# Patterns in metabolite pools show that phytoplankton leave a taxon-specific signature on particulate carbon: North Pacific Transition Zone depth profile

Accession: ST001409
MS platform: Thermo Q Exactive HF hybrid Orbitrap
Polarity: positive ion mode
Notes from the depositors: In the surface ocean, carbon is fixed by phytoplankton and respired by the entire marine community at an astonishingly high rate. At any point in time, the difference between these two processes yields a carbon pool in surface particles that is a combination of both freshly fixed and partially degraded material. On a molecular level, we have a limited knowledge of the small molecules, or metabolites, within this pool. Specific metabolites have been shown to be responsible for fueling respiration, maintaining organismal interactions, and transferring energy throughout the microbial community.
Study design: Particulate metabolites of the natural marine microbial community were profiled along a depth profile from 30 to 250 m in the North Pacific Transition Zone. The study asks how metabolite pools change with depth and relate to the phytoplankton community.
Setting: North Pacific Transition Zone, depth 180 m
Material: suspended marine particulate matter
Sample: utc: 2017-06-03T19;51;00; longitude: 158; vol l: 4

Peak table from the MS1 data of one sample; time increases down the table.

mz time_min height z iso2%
400.067 11.11 3.9e4 - -
233.100 11.11 3.9e4 - -
249.050 11.11 3.9e4 - -
113.035 11.11 3.7e4 - -
162.087 11.11 3.6e4 - -
96.922 11.11 3.3e4 - -
173.916 11.11 3.2e4 - -
284.160 11.11 3.1e4 - -
99.092 11.11 2.8e4 - -
127.098 11.11 2.6e4 - -
289.833 11.11 2.4e4 - -
343.055 11.13 1.1e5 - -
177.010 11.13 6.9e4 - -
231.875 11.13 6.1e4 - -
327.045 11.13 5.8e4 - -
210.076 11.13 5.2e4 - -
116.082 11.13 4.7e4 - -
367.071 11.13 4.5e4 - -
447.691 11.13 4.5e4 - -
236.966 11.13 4.5e4 - -
144.102 11.13 4.0e4 - -
439.211 11.13 4.0e4 - -
253.898 11.13 3.8e4 - -
347.072 11.13 3.7e4 - -
428.275 11.13 3.0e4 - -
235.869 11.13 2.8e4 - -
269.125 11.13 2.7e4 - -
82.946 11.14 1.3e5 - -
218.037 11.14 5.9e4 - -
343.978 11.14 3.4e4 - -
193.942 11.16 3.9e4 - -
138.907 11.16 3.6e4 - -
294.155 11.16 2.8e4 - -
161.129 11.16 2.5e4 - -
280.092 11.17 1.1e5 - -
84.058 11.17 8.9e4 - -
233.872 11.17 6.0e4 - -
121.975 11.17 4.4e4 - -
368.162 11.17 4.3e4 - -
158.071 11.17 3.9e4 - -
282.030 11.17 3.3e4 - -
151.062 11.17 3.0e4 - -
104.107 11.19 1.5e5 - -
94.042 11.19 6.1e4 - -
147.113 11.19 5.2e4 - -
336.088 11.19 4.2e4 - -
251.901 11.19 3.5e4 - -
240.143 11.19 2.8e4 - -
193.053 11.21 1.3e5 - -
201.038 11.21 1.2e5 - -
234.969 11.21 5.9e4 - -
93.045 11.21 3.2e4 - -
119.069 11.21 3.1e4 - -
134.118 11.21 2.7e4 - -
337.983 11.21 2.6e4 - -
351.991 11.22 6.7e4 - -
183.102 11.22 2.9e4 - -
180.159 11.22 2.8e4 - -
345.974 11.22 2.6e4 - -
178.059 11.22 2.5e4 - -
192.087 11.24 4.3e4 - -
146.081 11.24 3.2e4 - -
102.055 11.24 3.0e4 - -
85.077 11.24 2.9e4 - -
561.082 11.24 2.5e4 - -
308.001 11.25 4.0e4 - -
167.107 11.25 3.2e4 - -
152.071 11.25 3.1e4 - -
150.113 11.25 2.9e4 - -
148.087 11.27 6.0e4 - -
139.050 11.27 5.8e4 - -
143.045 11.27 4.5e4 - -
127.070 11.27 4.0e4 - -
407.953 11.27 3.8e4 - -
227.525 11.27 2.6e4 - -
405.030 11.27 2.4e4 - -
84.043 11.29 4.6e4 - -
446.168 11.29 3.3e4 - -
161.096 11.29 3.1e4 - -
220.118 11.30 1.1e5 - -
195.069 11.30 5.1e4 - -
123.113 11.30 4.9e4 - -
294.952 11.30 3.4e4 - -
204.053 11.30 3.2e4 - -
409.950 11.30 2.9e4 - -
156.102 11.30 2.7e4 - -
112.062 11.30 2.5e4 - -
336.326 11.30 2.5e4 - -
223.096 11.30 2.4e4 - -
216.123 11.32 8.1e4 - -
313.176 11.32 6.6e4 - -
143.049 11.32 4.1e4 - -
813.142 11.32 3.3e4 - -
229.118 11.32 2.9e4 - -
148.039 11.32 2.6e4 - -
257.165 11.32 2.6e4 - -
159.044 11.32 2.4e4 - -
423.183 11.33 1.6e5 - -
231.134 11.33 1.1e5 - -
138.055 11.33 8.1e4 - -
